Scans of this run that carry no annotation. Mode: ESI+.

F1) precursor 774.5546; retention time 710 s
226.9541   23%, 467.2971   15%, 496.3311   13%,
679.4660   14%, 714.9943   13%, 725.5090   76%,
725.8359   79%, 726.1679   100%, 726.5101   39%,
726.8400   16%, 754.8536   15%, 755.1862   18%,
772.0211   13%, 773.0221   18%

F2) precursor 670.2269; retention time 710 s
655.9429   6%, 656.1958   7%, 656.4465   4%,
666.4627   4%, 666.7137   7%, 666.8720   3%,
666.9497   57%, 667.2008   100%, 667.4500   69%,
667.7014   52%, 667.7955   3%, 667.9542   28%,
668.2033   6%, 668.4592   4%

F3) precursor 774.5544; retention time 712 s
117.0958   16%, 157.1290   19%, 226.9546   12%,
409.2733   18%, 438.7961   12%, 482.3148   16%,
612.4240   12%, 725.5032   68%, 725.8359   100%,
726.1721   92%, 726.5013   26%, 726.8359   19%,
772.5319   19%, 773.0360   24%

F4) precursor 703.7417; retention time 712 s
158.9684   76%, 439.2834   43%, 667.2020   56%,
693.4830   37%, 700.2382   72%, 700.4712   59%,
700.9712   50%, 701.4806   100%, 701.8337   45%

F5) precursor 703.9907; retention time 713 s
226.9582   47%, 533.3476   29%, 692.4746   33%,
692.9634   34%, 700.4715   41%, 702.4869   100%

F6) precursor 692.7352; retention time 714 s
226.9519   23%, 677.9554   25%, 678.1949   21%,
689.2097   100%, 689.4686   76%, 689.7106   77%

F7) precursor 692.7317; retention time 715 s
158.9691   42%, 226.9574   45%, 511.3349   35%,
656.1847   35%, 689.2102   94%, 689.4590   76%,
689.7112   100%, 689.9550   40%, 690.2155   41%

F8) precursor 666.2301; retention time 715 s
158.9672   34%, 226.9542   74%, 380.2478   28%,
438.2884   41%, 496.3376   30%, 525.3502   32%,
554.3822   30%, 612.4297   31%, 645.6890   44%,
663.4374   100%, 664.4415   49%

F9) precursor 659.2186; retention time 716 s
226.9553   3%, 644.9337   5%, 645.1851   6%,
655.9423   56%, 656.0381   2%, 656.1943   100%,
656.4426   76%, 656.5384   2%, 656.6925   44%,
656.8295   2%, 656.9447   23%, 657.1943   9%,
657.3394   2%, 657.4486   3%

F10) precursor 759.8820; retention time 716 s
132.1064   40%, 226.9535   44%, 380.2610   20%,
409.7692   32%, 467.8126   26%, 491.3230   21%,
506.3445   20%, 621.4261   22%, 679.4724   40%,
740.1874   78%, 740.5173   100%, 740.8559   32%,
741.1808   28%, 757.5064   26%

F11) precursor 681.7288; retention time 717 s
645.4442   14%, 665.9466   16%, 666.4874   18%,
666.9657   13%, 667.1941   22%, 667.7064   12%,
677.9599   27%, 678.2081   100%, 678.4579   78%,
678.7101   62%, 679.4589   45%

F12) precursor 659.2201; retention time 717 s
226.9567   2%, 644.9321   5%, 645.1885   4%,
645.4451   3%, 645.6975   4%, 655.8712   2%,
655.9432   40%, 656.1938   100%, 656.4432   66%,
656.6951   45%, 656.9484   15%, 657.1623   3%,
657.2022   5%, 657.4464   5%

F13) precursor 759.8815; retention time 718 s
226.9560   45%, 409.2702   81%, 431.2855   70%,
438.2856   65%, 467.3161   54%, 496.3349   57%,
505.3322   43%, 605.9086   43%, 739.9962   43%,
740.1732   92%, 740.5106   93%, 740.8503   100%,
744.8506   55%, 758.0242   55%

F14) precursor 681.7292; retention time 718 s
377.2209   24%, 469.9692   24%, 628.4205   20%,
665.9572   32%, 666.9476   61%, 667.1993   29%,
667.4492   43%, 678.2102   92%, 678.4599   100%,
678.7087   73%, 678.9724   33%, 679.4504   82%

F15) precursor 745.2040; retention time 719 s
438.2916   5%, 467.8116   4%, 725.5018   85%,
725.7324   12%, 725.8364   100%, 725.9816   3%,
726.1729   52%, 726.5059   25%, 726.8398   9%,
741.5098   5%, 741.8439   5%, 742.9890   4%,
743.2463   6%, 743.5043   5%

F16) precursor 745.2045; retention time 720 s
409.2690   12%, 467.3221   8%, 467.8160   6%,
725.5055   96%, 725.7396   6%, 725.8387   100%,
726.1696   85%, 726.5050   28%, 726.8422   13%,
737.5104   6%, 741.5130   6%, 743.0102   6%,
743.2578   7%, 743.4971   10%

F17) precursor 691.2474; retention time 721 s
90.9833   30%, 216.9290   51%, 226.9535   60%,
402.2696   29%, 409.2690   27%, 432.2785   29%,
620.4085   33%, 670.4543   64%, 670.7021   44%,
670.9521   100%, 671.2109   59%, 671.4556   56%,
671.9476   30%, 688.9557   59%

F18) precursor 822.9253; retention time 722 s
158.9696   33%, 226.9553   80%, 759.8624   49%,
760.1907   39%, 774.1976   100%, 774.5336   70%,
774.8752   98%

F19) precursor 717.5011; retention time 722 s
409.2734   17%, 438.2911   17%, 467.3129   20%,
703.7222   34%, 703.9784   16%, 713.7397   14%,
713.9979   33%, 714.2479   18%, 714.4775   68%,
714.7331   100%, 714.9861   88%, 715.2367   56%,
715.4830   48%, 717.4906   42%

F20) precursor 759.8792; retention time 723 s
380.2598   54%, 409.2736   59%, 433.2867   51%,
438.2940   66%, 438.7972   49%, 447.2958   71%,
460.3020   55%, 467.3157   58%, 467.8124   54%,
496.3412   49%, 518.3536   52%, 740.0018   57%,
740.2480   63%, 740.5070   100%

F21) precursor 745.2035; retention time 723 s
175.1385   16%, 216.9263   17%, 389.2554   16%,
409.2722   18%, 438.2942   16%, 447.2907   17%,
496.3325   26%, 525.3562   20%, 725.5034   100%,
725.8371   93%, 726.1739   39%, 726.5043   20%,
737.5140   20%, 743.4950   20%

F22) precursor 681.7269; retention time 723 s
158.9674   39%, 176.0676   32%, 216.9312   28%,
374.2359   35%, 381.2412   24%, 439.2850   33%,
666.1982   29%, 666.9429   28%, 670.6866   23%,
678.2201   49%, 678.4633   93%, 678.7061   26%,
679.4632   100%, 679.9510   23%

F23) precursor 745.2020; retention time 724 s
389.2545   36%, 409.2704   41%, 438.2885   73%,
447.2921   35%, 467.3116   32%, 496.3354   38%,
525.3524   28%, 554.3737   28%, 725.4985   93%,
725.8344   100%, 726.1691   71%, 743.0063   41%,
743.2485   39%, 743.5026   61%

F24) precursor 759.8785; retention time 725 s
380.2461   98%, 431.2861   76%, 460.3082   71%,
467.3117   73%, 496.3368   95%, 518.8480   63%,
525.3541   58%, 554.3719   84%, 740.0114   63%,
740.2466   100%, 744.8480   95%, 745.1784   94%,
758.0120   76%, 758.1902   62%

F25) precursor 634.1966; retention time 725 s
158.9668   41%, 216.9269   19%, 226.9549   100%,
345.2125   15%, 467.3099   16%, 631.3802   21%,
631.4371   27%, 632.4402   16%

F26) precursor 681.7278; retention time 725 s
186.1296   22%, 216.9251   25%, 226.9543   41%,
432.2740   22%, 505.3480   21%, 534.3417   21%,
665.9706   20%, 666.2150   27%, 666.4688   18%,
670.7103   19%, 678.1942   27%, 678.2601   31%,
678.4538   47%, 679.4698   100%

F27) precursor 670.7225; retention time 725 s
226.9562   35%, 417.2643   29%, 446.2888   33%,
468.3000   31%, 591.3869   28%, 620.4177   39%,
667.2022   100%, 667.4554   58%, 667.7037   56%,
667.7837   49%, 668.4625   30%

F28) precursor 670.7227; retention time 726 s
175.1376   52%, 226.9526   77%, 374.2321   37%,
396.2464   37%, 445.2843   36%, 533.3597   43%,
656.6945   52%, 666.9579   75%, 667.1948   88%,
667.4540   100%, 667.7023   38%, 667.8013   54%,
668.4417   36%, 669.1278   38%

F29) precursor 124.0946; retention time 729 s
62.9332   6%, 79.0571   11%, 80.0557   6%,
81.0733   5%, 83.0643   31%, 106.0704   35%,
107.0742   21%, 120.0850   8%, 121.0925   29%,
122.0994   78%, 124.0909   100%

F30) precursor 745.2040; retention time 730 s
409.2693   86%, 438.2897   98%, 438.7922   67%,
467.3133   83%, 496.3302   79%, 505.3356   58%,
525.8563   64%, 563.3792   57%, 725.4995   58%,
729.2373   80%, 737.5045   74%, 743.0076   97%,
743.2512   100%, 743.5078   89%

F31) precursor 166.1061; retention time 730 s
82.0700   6%, 83.0655   13%, 105.0449   4%,
107.0646   6%, 109.0809   6%, 121.0785   4%,
122.0847   4%, 123.0956   14%, 124.0906   100%,
125.0852   8%, 136.0981   4%, 147.0938   4%,
148.0900   8%, 149.0956   8%

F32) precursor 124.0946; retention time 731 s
77.0451   4%, 79.0586   12%, 80.0551   4%,
83.0654   34%, 95.0541   5%, 105.0493   6%,
106.0694   13%, 107.0756   20%, 108.0701   6%,
109.0809   3%, 120.0845   4%, 121.0927   25%,
122.1005   66%, 124.0908   100%

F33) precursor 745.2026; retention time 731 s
409.2705   56%, 438.2950   47%, 447.2935   46%,
467.3111   48%, 726.1596   46%, 728.9876   50%,
729.2371   92%, 729.4911   100%, 729.7444   52%,
743.2493   56%, 743.4995   66%

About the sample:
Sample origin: Mus musculus
Acquired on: impact
Sample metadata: treatment: uninfected control; infection phase: post; method: LC-MS C18 positive ESI, maXis Impact; material: feces; health: healthy; time: day 35 post-infection; latitude and longitude as deposited: 32.84 N, 117.26 W; extract: 50% methanol
